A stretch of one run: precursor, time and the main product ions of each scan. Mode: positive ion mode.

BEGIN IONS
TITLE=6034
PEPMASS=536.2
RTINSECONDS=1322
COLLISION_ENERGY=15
83.0 13
147.1 24
147.1 32
207.0 13
221.1 8
223.1 12
281.0 100
282.0 33
283.0 11
283.0 12
327.0 29
341.0 11
415.0 10
503.1 9
END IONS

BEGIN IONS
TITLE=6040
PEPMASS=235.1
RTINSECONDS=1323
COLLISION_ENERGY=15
63.7 81
73.3 80
78.7 74
81.3 78
97.5 100
103.0 67
107.4 68
114.4 71
117.5 89
137.6 71
160.0 71
185.3 69
193.2 72
200.6 81
END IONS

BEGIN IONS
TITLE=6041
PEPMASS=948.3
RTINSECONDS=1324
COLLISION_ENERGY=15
187.2 65
213.6 63
340.0 53
348.2 93
425.7 91
461.0 95
549.3 80
550.1 63
642.1 58
681.5 64
773.1 100
810.0 57
839.0 62
902.2 62
END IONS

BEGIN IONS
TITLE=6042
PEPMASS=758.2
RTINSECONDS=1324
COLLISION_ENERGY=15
147.1 12
149.0 11
221.1 15
221.1 12
281.0 100
282.0 27
327.0 13
341.0 26
342.0 10
343.0 11
355.1 16
415.0 10
416.0 11
758.2 23
END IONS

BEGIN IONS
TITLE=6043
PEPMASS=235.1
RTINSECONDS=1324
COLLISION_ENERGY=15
64.0 73
79.1 43
102.1 51
108.1 100
115.7 100
120.9 46
130.9 38
199.2 54
235.1 76
END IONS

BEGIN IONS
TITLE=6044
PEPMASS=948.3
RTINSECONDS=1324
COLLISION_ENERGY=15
136.9 60
227.2 71
330.4 64
362.5 53
401.7 57
489.4 50
502.8 59
551.1 50
614.4 45
629.4 67
667.2 98
864.6 100
871.5 60
948.3 78
END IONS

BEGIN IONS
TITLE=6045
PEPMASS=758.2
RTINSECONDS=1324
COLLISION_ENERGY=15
147.1 24
207.0 19
221.1 42
281.0 100
282.0 26
283.0 32
327.0 35
341.0 71
342.0 15
343.0 11
355.1 33
415.0 19
429.1 30
758.2 37
END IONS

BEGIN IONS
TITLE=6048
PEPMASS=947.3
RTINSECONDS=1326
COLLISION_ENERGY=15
141.1 33
159.0 33
198.2 49
200.0 100
230.1 65
402.8 42
522.6 35
523.0 51
578.6 81
663.6 33
932.8 39
946.9 32
947.3 54
947.3 62
END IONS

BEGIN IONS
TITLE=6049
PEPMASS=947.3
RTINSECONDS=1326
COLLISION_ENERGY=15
163.3 25
202.0 26
219.6 46
252.0 29
329.2 34
335.1 39
387.7 54
438.6 32
442.2 100
551.6 72
561.5 45
688.9 54
947.3 26
947.3 34
END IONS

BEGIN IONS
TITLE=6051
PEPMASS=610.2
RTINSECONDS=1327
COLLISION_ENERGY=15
147.1 13
221.1 35
222.1 15
267.0 60
281.0 48
282.0 20
355.1 100
356.1 30
356.1 13
357.1 10
357.1 9
401.0 16
402.0 9
610.2 14
END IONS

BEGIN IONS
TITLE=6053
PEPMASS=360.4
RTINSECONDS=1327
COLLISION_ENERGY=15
65.0 3
91.1 29
113.7 2
187.8 4
212.6 3
263.1 3
268.3 39
269.3 38
272.1 3
281.2 3
318.6 7
328.9 3
360.4 100
360.4 4
END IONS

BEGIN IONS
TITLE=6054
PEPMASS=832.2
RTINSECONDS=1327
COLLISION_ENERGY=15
147.1 13
207.0 14
221.1 36
222.1 14
267.0 34
281.0 64
282.0 19
341.0 24
342.0 12
355.1 100
356.1 24
503.1 12
832.2 23
832.2 13
END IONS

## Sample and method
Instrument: Waters SYNAPT G2-S
